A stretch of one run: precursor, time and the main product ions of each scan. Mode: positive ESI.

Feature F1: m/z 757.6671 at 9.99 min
[254.822, 35]
[256.823, 27]
[372.743, 25]
[430.695, 26]
[432.692, 47]
[434.687, 28]
[436.690, 41]
[487.694, 26]
[488.656, 75]
[490.655, 100]
[492.650, 36]
[544.612, 33]
[546.618, 26]
[548.620, 24]

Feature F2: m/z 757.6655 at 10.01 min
[254.821, 13]
[256.818, 13]
[370.742, 13]
[372.733, 25]
[374.736, 22]
[376.724, 12]
[428.713, 16]
[432.692, 25]
[434.691, 32]
[436.684, 16]
[487.696, 13]
[488.657, 50]
[490.651, 100]
[548.613, 16]

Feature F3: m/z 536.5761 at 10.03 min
[88.072, 5]
[99.118, 4]
[105.001, 4]
[282.277, 9]
[283.278, 5]
[284.293, 8]
[337.102, 8]
[350.086, 5]
[359.266, 4]
[363.168, 5]
[471.339, 5]
[481.260, 4]
[534.461, 4]
[536.577, 100]

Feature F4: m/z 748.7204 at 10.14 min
[256.818, 26]
[367.789, 42]
[369.779, 27]
[372.739, 76]
[374.732, 100]
[376.733, 29]
[422.782, 30]
[425.741, 32]
[427.737, 72]
[428.699, 53]
[430.695, 72]
[432.693, 75]
[434.682, 35]
[486.664, 26]

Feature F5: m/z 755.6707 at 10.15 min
[254.825, 28]
[372.737, 22]
[374.737, 34]
[428.701, 25]
[430.694, 43]
[432.692, 100]
[434.687, 40]
[483.701, 30]
[485.698, 24]
[486.655, 31]
[488.657, 78]
[490.652, 73]
[492.653, 25]
[546.609, 32]

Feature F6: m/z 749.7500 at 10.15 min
[254.828, 30]
[372.738, 57]
[374.736, 52]
[376.734, 26]
[423.743, 30]
[427.736, 58]
[428.700, 28]
[430.697, 62]
[432.693, 100]
[478.739, 24]
[480.737, 30]
[483.700, 40]
[486.658, 35]
[487.710, 24]

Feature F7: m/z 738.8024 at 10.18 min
[362.828, 83]
[364.824, 75]
[365.784, 38]
[366.821, 61]
[367.781, 100]
[369.778, 49]
[417.828, 39]
[418.792, 42]
[419.825, 53]
[420.788, 65]
[422.783, 38]
[471.795, 34]
[472.832, 58]
[473.789, 43]

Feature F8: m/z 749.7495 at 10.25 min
[256.821, 22]
[370.744, 21]
[372.740, 38]
[374.735, 62]
[376.734, 48]
[424.809, 22]
[425.741, 32]
[427.734, 70]
[428.698, 62]
[429.735, 21]
[430.696, 100]
[432.694, 64]
[483.703, 23]
[486.653, 28]

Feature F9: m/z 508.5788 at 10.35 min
[103.976, 13]
[139.073, 10]
[190.016, 10]
[191.018, 12]
[263.126, 10]
[278.184, 11]
[279.093, 14]
[284.329, 14]
[335.262, 14]
[357.216, 12]
[375.131, 12]
[393.125, 10]
[451.807, 10]
[508.581, 100]

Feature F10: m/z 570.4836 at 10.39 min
[80.943, 10]
[119.080, 9]
[124.087, 10]
[160.127, 9]
[166.173, 10]
[184.881, 10]
[199.102, 10]
[203.896, 11]
[264.860, 11]
[279.189, 10]
[300.813, 10]
[311.309, 10]
[409.221, 11]
[570.485, 100]

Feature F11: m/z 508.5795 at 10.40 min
[46.970, 18]
[126.132, 14]
[168.036, 32]
[240.961, 15]
[256.143, 14]
[296.776, 17]
[321.196, 18]
[337.103, 16]
[339.739, 17]
[405.194, 16]
[447.289, 14]
[451.240, 15]
[492.560, 15]
[508.581, 100]

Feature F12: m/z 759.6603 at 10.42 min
[198.864, 28]
[254.821, 42]
[256.819, 33]
[258.819, 29]
[376.724, 27]
[428.699, 46]
[430.696, 68]
[432.690, 41]
[434.690, 35]
[486.660, 27]
[488.655, 100]
[546.616, 27]
[548.609, 50]
[550.613, 43]

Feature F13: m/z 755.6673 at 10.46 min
[254.820, 27]
[256.818, 43]
[372.733, 21]
[374.730, 39]
[376.732, 28]
[430.695, 65]
[432.692, 100]
[434.690, 82]
[436.681, 34]
[486.652, 57]
[487.696, 24]
[488.651, 85]
[492.651, 27]
[544.612, 21]

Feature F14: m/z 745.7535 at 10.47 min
[254.822, 36]
[256.818, 41]
[314.780, 33]
[367.784, 30]
[369.778, 52]
[370.742, 38]
[372.739, 100]
[374.732, 87]
[423.744, 26]
[424.775, 33]
[425.739, 64]
[427.741, 36]
[428.697, 30]
[430.690, 41]

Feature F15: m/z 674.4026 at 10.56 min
[87.038, 5]
[149.858, 5]
[196.862, 5]
[211.094, 6]
[231.278, 5]
[269.249, 5]
[367.032, 5]
[387.020, 5]
[437.243, 5]
[443.190, 6]
[558.486, 100]
[558.565, 6]
[559.487, 35]
[560.490, 16]

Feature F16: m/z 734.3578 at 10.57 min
[251.861, 8]
[254.821, 8]
[256.820, 8]
[309.771, 8]
[357.872, 8]
[359.871, 13]
[360.831, 11]
[361.864, 10]
[362.824, 15]
[364.824, 8]
[418.803, 9]
[558.487, 100]
[559.487, 36]
[560.490, 25]

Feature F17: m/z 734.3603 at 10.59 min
[152.125, 9]
[198.130, 9]
[198.861, 11]
[359.869, 11]
[360.832, 14]
[362.829, 35]
[364.824, 21]
[367.785, 10]
[370.016, 9]
[558.486, 100]
[558.567, 10]
[559.489, 55]
[560.488, 15]
[588.552, 10]

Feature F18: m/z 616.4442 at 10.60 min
[80.945, 13]
[258.819, 24]
[303.234, 14]
[303.267, 12]
[314.125, 14]
[321.282, 11]
[323.277, 12]
[404.335, 11]
[420.416, 12]
[558.488, 100]
[559.493, 64]
[560.490, 27]
[560.776, 12]
[588.879, 12]

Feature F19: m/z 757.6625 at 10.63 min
[254.822, 38]
[256.818, 41]
[355.062, 19]
[428.696, 36]
[430.695, 46]
[432.697, 26]
[434.690, 46]
[488.652, 79]
[490.651, 100]
[543.662, 25]
[544.614, 24]
[546.610, 23]
[548.609, 47]
[612.539, 16]

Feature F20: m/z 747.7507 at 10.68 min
[254.822, 22]
[256.818, 31]
[316.777, 23]
[369.778, 39]
[370.743, 38]
[372.738, 100]
[374.737, 82]
[425.743, 55]
[427.737, 37]
[428.702, 55]
[430.696, 94]
[432.694, 25]
[480.737, 24]
[485.704, 21]

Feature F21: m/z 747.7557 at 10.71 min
[367.781, 22]
[369.781, 50]
[370.742, 35]
[372.741, 81]
[374.737, 60]
[376.729, 23]
[425.742, 43]
[427.738, 35]
[428.706, 32]
[430.698, 100]
[431.735, 28]
[432.688, 26]
[482.742, 25]
[483.699, 38]

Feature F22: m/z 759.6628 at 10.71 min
[256.822, 33]
[372.734, 22]
[374.733, 28]
[428.694, 28]
[430.694, 55]
[432.696, 47]
[434.684, 32]
[488.660, 59]
[490.650, 100]
[494.655, 34]
[544.618, 24]
[546.612, 60]
[548.615, 62]
[550.609, 53]

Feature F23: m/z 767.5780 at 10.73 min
[258.814, 26]
[432.697, 33]
[434.686, 25]
[448.658, 26]
[546.609, 62]
[548.607, 52]
[550.612, 100]
[552.604, 80]
[603.617, 27]
[604.572, 50]
[606.572, 80]
[608.567, 98]
[610.568, 38]
[664.532, 34]

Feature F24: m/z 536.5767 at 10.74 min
[75.954, 4]
[85.100, 5]
[251.157, 5]
[262.252, 6]
[263.000, 5]
[268.294, 6]
[281.299, 7]
[282.283, 6]
[284.291, 12]
[303.121, 5]
[340.368, 5]
[405.190, 5]
[521.495, 5]
[536.575, 100]

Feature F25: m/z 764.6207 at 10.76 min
[254.826, 44]
[256.820, 25]
[314.785, 21]
[372.745, 28]
[374.736, 35]
[430.694, 31]
[488.653, 33]
[490.657, 48]
[546.612, 38]
[548.607, 100]
[550.607, 93]
[552.598, 35]
[554.595, 30]
[587.548, 26]

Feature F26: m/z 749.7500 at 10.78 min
[370.743, 54]
[372.734, 74]
[374.734, 75]
[376.737, 40]
[427.739, 44]
[428.700, 40]
[429.734, 30]
[430.695, 100]
[432.696, 67]
[480.729, 24]
[481.707, 28]
[483.694, 43]
[485.698, 35]
[486.657, 37]

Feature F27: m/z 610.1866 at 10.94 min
[147.066, 34]
[149.045, 30]
[167.055, 47]
[225.046, 21]
[239.099, 68]
[281.050, 35]
[285.013, 71]
[286.016, 24]
[299.063, 40]
[300.055, 24]
[355.068, 100]
[356.072, 52]
[357.068, 31]
[358.068, 26]

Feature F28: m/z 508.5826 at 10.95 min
[151.007, 15]
[168.036, 10]
[184.014, 10]
[197.079, 11]
[245.061, 10]
[249.158, 10]
[254.244, 43]
[268.255, 11]
[269.265, 10]
[281.890, 11]
[282.281, 22]
[283.294, 10]
[310.310, 15]
[508.582, 100]

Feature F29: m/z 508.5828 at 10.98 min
[104.008, 17]
[174.015, 15]
[177.097, 12]
[179.989, 13]
[191.024, 12]
[198.859, 13]
[218.110, 18]
[254.248, 20]
[256.301, 12]
[282.271, 16]
[282.304, 13]
[302.071, 12]
[307.079, 13]
[508.584, 100]

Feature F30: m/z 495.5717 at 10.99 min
[85.076, 22]
[91.052, 20]
[98.921, 23]
[105.004, 21]
[137.055, 19]
[177.054, 28]
[184.889, 24]
[196.860, 20]
[198.859, 21]
[200.859, 32]
[234.979, 19]
[283.190, 22]
[314.827, 23]
[495.569, 100]

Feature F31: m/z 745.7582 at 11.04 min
[254.826, 29]
[256.822, 64]
[316.780, 30]
[369.778, 55]
[370.743, 72]
[372.739, 100]
[374.738, 60]
[425.740, 52]
[427.742, 66]
[428.699, 35]
[429.740, 47]
[430.695, 38]
[478.737, 37]
[483.698, 53]

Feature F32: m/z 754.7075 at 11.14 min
[254.820, 23]
[256.823, 27]
[316.774, 23]
[374.738, 40]
[428.700, 31]
[430.699, 44]
[432.695, 100]
[434.689, 73]
[482.744, 25]
[485.698, 25]
[486.659, 52]
[488.653, 62]
[490.654, 55]
[546.606, 23]

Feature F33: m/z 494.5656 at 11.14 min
[73.064, 12]
[96.920, 9]
[140.907, 29]
[159.118, 13]
[177.120, 10]
[198.860, 9]
[233.022, 13]
[256.821, 9]
[265.138, 12]
[307.110, 10]
[317.923, 9]
[324.987, 12]
[456.215, 10]
[494.564, 100]

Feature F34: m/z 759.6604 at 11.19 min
[254.822, 36]
[256.817, 35]
[376.731, 19]
[428.698, 19]
[430.696, 31]
[432.690, 31]
[486.657, 22]
[488.653, 48]
[490.651, 100]
[492.651, 53]
[544.616, 27]
[546.612, 40]
[548.610, 44]
[550.609, 19]

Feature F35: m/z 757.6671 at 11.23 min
[198.860, 18]
[254.821, 31]
[256.815, 29]
[370.737, 21]
[372.743, 18]
[428.693, 20]
[430.696, 38]
[432.690, 77]
[434.688, 20]
[436.687, 38]
[486.661, 29]
[488.652, 100]
[546.613, 44]
[548.608, 40]

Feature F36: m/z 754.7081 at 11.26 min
[254.822, 21]
[256.820, 39]
[258.818, 18]
[372.741, 30]
[428.699, 35]
[430.697, 44]
[432.695, 100]
[434.692, 26]
[485.690, 36]
[486.660, 47]
[487.691, 19]
[488.654, 87]
[490.650, 51]
[544.607, 18]

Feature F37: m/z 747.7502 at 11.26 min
[254.823, 33]
[258.814, 26]
[369.781, 36]
[370.739, 29]
[371.785, 27]
[372.737, 100]
[374.734, 71]
[423.749, 22]
[425.744, 49]
[427.733, 58]
[428.698, 33]
[430.698, 95]
[432.690, 51]
[482.736, 32]

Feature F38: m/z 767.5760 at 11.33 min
[256.819, 77]
[314.776, 64]
[370.739, 74]
[372.739, 77]
[374.732, 89]
[430.696, 79]
[432.693, 76]
[488.659, 100]
[546.620, 77]
[548.601, 100]
[550.607, 71]
[552.604, 82]
[606.566, 74]
[608.568, 80]

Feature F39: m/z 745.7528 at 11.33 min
[256.822, 43]
[316.773, 38]
[367.783, 47]
[369.777, 40]
[370.737, 39]
[372.739, 100]
[374.733, 68]
[422.780, 26]
[425.738, 66]
[427.736, 32]
[428.698, 50]
[430.695, 27]
[478.746, 28]
[480.746, 27]

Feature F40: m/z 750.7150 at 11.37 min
[198.860, 18]
[256.817, 17]
[258.819, 13]
[372.739, 26]
[374.734, 37]
[376.734, 21]
[427.735, 44]
[428.697, 24]
[429.739, 15]
[430.696, 100]
[432.695, 62]
[483.704, 16]
[486.659, 28]
[488.655, 28]

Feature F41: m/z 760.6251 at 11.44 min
[256.818, 32]
[258.816, 28]
[316.779, 30]
[372.737, 29]
[428.697, 45]
[430.697, 48]
[432.695, 30]
[436.691, 46]
[486.657, 39]
[488.660, 44]
[492.651, 92]
[546.617, 65]
[548.611, 100]
[550.608, 61]

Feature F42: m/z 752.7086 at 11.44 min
[254.822, 44]
[372.738, 44]
[374.734, 28]
[428.700, 35]
[429.728, 26]
[430.696, 75]
[432.693, 100]
[434.690, 52]
[436.683, 32]
[482.733, 21]
[485.699, 26]
[486.659, 50]
[488.656, 85]
[541.672, 23]

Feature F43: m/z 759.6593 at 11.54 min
[254.820, 31]
[312.787, 31]
[316.774, 35]
[372.734, 41]
[374.733, 27]
[430.698, 72]
[432.689, 80]
[434.689, 46]
[486.651, 31]
[488.653, 47]
[490.653, 100]
[546.616, 98]
[548.607, 89]
[550.607, 30]

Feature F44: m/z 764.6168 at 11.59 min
[254.824, 100]
[256.819, 43]
[258.818, 28]
[370.741, 39]
[372.742, 54]
[430.695, 37]
[432.692, 67]
[486.660, 33]
[488.652, 45]
[548.612, 53]
[550.604, 76]
[552.605, 29]
[602.574, 31]
[604.568, 32]

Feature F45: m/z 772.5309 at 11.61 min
[196.864, 33]
[198.861, 52]
[254.825, 28]
[256.823, 35]
[258.818, 26]
[316.785, 29]
[370.745, 25]
[372.739, 34]
[430.694, 100]
[432.691, 52]
[490.655, 29]
[492.650, 27]
[548.621, 28]
[552.603, 33]

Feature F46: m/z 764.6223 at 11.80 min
[256.821, 30]
[372.743, 39]
[374.737, 36]
[430.702, 41]
[432.698, 36]
[488.656, 48]
[490.654, 37]
[492.652, 62]
[544.624, 25]
[546.611, 54]
[548.618, 100]
[550.621, 59]
[604.577, 42]
[606.573, 67]

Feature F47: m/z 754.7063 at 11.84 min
[212.846, 25]
[254.822, 34]
[256.820, 24]
[370.742, 26]
[372.742, 29]
[428.692, 40]
[430.695, 68]
[432.693, 100]
[434.692, 74]
[486.659, 55]
[487.696, 26]
[488.657, 87]
[490.653, 62]
[546.608, 36]

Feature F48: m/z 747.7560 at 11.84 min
[254.822, 18]
[314.775, 26]
[370.741, 23]
[371.777, 22]
[372.737, 47]
[374.736, 51]
[374.779, 20]
[376.732, 26]
[425.742, 27]
[427.738, 35]
[428.700, 47]
[430.697, 100]
[432.695, 21]
[481.705, 27]

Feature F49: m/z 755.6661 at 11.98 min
[196.866, 19]
[254.821, 22]
[256.821, 37]
[372.735, 26]
[374.728, 19]
[376.727, 27]
[378.724, 18]
[428.699, 30]
[430.694, 36]
[432.693, 71]
[434.688, 52]
[486.658, 45]
[488.652, 100]
[546.614, 29]

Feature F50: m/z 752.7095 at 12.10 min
[254.820, 36]
[256.818, 40]
[374.734, 73]
[428.696, 69]
[430.697, 82]
[432.695, 100]
[434.688, 48]
[483.702, 26]
[485.695, 44]
[486.658, 45]
[488.651, 39]
[489.695, 27]
[490.657, 31]
[540.706, 29]

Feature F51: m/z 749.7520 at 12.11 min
[196.860, 17]
[254.823, 29]
[256.823, 18]
[258.813, 23]
[372.741, 98]
[374.736, 83]
[376.730, 47]
[425.736, 21]
[427.736, 26]
[428.699, 60]
[430.696, 100]
[432.692, 89]
[480.736, 19]
[486.656, 37]

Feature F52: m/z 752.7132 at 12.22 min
[254.826, 26]
[312.779, 38]
[372.738, 37]
[374.737, 27]
[376.730, 41]
[428.702, 41]
[430.696, 100]
[432.694, 92]
[483.704, 24]
[486.659, 68]
[487.699, 40]
[488.658, 61]
[490.650, 23]
[543.653, 24]

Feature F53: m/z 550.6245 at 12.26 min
[82.944, 15]
[113.122, 15]
[138.906, 19]
[142.899, 14]
[144.988, 15]
[169.032, 14]
[175.990, 14]
[183.063, 17]
[196.859, 18]
[233.024, 19]
[251.932, 13]
[284.294, 14]
[383.170, 15]
[550.622, 100]

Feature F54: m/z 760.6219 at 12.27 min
[198.858, 25]
[256.825, 33]
[370.745, 43]
[372.737, 47]
[428.701, 25]
[430.695, 45]
[432.695, 37]
[434.689, 30]
[488.656, 47]
[490.652, 100]
[544.615, 39]
[546.617, 48]
[548.608, 75]
[550.606, 47]

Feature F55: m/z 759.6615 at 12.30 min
[254.824, 28]
[256.821, 31]
[314.780, 24]
[370.737, 25]
[372.734, 16]
[428.699, 17]
[430.695, 30]
[432.691, 17]
[488.657, 28]
[490.654, 100]
[544.619, 20]
[546.615, 26]
[548.613, 45]
[550.607, 17]

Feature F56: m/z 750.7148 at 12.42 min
[256.820, 26]
[372.734, 42]
[374.733, 37]
[376.732, 23]
[428.697, 36]
[429.734, 19]
[430.699, 67]
[432.690, 100]
[434.691, 48]
[483.695, 25]
[485.693, 21]
[486.658, 41]
[488.659, 23]
[492.651, 28]

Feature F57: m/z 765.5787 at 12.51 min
[254.820, 100]
[256.820, 96]
[372.735, 76]
[374.735, 44]
[376.735, 30]
[428.699, 41]
[430.695, 49]
[432.690, 67]
[488.652, 72]
[548.607, 97]
[550.609, 44]
[552.612, 49]
[606.576, 71]
[608.568, 52]

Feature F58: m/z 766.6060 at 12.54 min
[432.694, 21]
[492.653, 27]
[544.630, 21]
[546.615, 29]
[548.611, 44]
[550.613, 51]
[552.605, 48]
[554.614, 25]
[604.573, 80]
[606.570, 100]
[608.565, 58]
[610.570, 29]
[660.533, 27]
[662.528, 31]

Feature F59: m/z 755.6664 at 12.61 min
[254.820, 33]
[256.817, 52]
[258.818, 34]
[370.733, 33]
[374.728, 78]
[428.699, 78]
[430.693, 93]
[432.691, 100]
[434.687, 91]
[436.680, 33]
[486.654, 43]
[546.614, 50]
[711.383, 49]
[712.386, 49]

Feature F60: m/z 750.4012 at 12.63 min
[254.823, 26]
[370.741, 27]
[372.737, 44]
[376.729, 43]
[427.734, 27]
[428.698, 87]
[429.733, 31]
[430.693, 70]
[432.694, 41]
[483.694, 28]
[709.376, 100]
[710.385, 45]
[711.371, 62]
[712.381, 33]

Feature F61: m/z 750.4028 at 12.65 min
[258.822, 18]
[372.736, 34]
[374.728, 29]
[425.741, 18]
[427.733, 18]
[428.695, 28]
[430.692, 73]
[432.690, 56]
[480.741, 21]
[486.659, 20]
[488.658, 30]
[709.379, 100]
[710.378, 39]
[711.376, 53]

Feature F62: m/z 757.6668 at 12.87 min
[223.179, 20]
[256.822, 71]
[315.013, 18]
[372.737, 24]
[374.735, 38]
[428.699, 37]
[430.699, 41]
[432.692, 38]
[434.690, 51]
[488.655, 90]
[490.654, 100]
[544.615, 40]
[546.612, 43]
[548.611, 32]

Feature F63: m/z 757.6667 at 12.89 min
[254.832, 26]
[256.823, 43]
[258.817, 20]
[312.782, 20]
[314.786, 26]
[428.700, 24]
[430.697, 36]
[432.692, 62]
[434.684, 22]
[486.657, 41]
[488.659, 45]
[490.652, 100]
[544.620, 32]
[546.619, 54]

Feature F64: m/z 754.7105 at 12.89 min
[198.866, 30]
[256.821, 39]
[428.697, 40]
[430.700, 63]
[432.697, 86]
[434.692, 58]
[483.703, 31]
[485.694, 37]
[486.667, 31]
[487.699, 23]
[488.657, 100]
[490.655, 46]
[492.650, 33]
[546.610, 27]

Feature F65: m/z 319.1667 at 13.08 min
[137.110, 9]
[158.099, 9]
[198.086, 9]
[211.096, 8]
[212.103, 14]
[213.113, 32]
[213.147, 8]
[214.115, 16]
[237.113, 23]
[238.109, 21]
[278.139, 22]
[279.143, 9]
[303.155, 8]
[319.167, 100]

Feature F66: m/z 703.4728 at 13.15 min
[124.934, 11]
[140.066, 8]
[158.963, 15]
[167.977, 17]
[185.988, 17]
[203.998, 10]
[216.924, 9]
[226.949, 38]
[268.843, 8]
[384.852, 8]
[430.908, 10]
[433.211, 8]
[645.076, 9]
[703.476, 100]

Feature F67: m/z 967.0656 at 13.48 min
[125.031, 12]
[149.027, 13]
[166.870, 14]
[326.181, 12]
[337.092, 13]
[510.779, 13]
[660.717, 14]
[726.725, 12]
[741.428, 13]
[748.715, 14]
[820.730, 13]
[830.979, 13]
[922.007, 100]
[923.016, 21]

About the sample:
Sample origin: Porites
Acquired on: maXis
Study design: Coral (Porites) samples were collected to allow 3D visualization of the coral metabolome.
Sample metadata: material: coral tissue
Title: 3D Coral Metabolomics
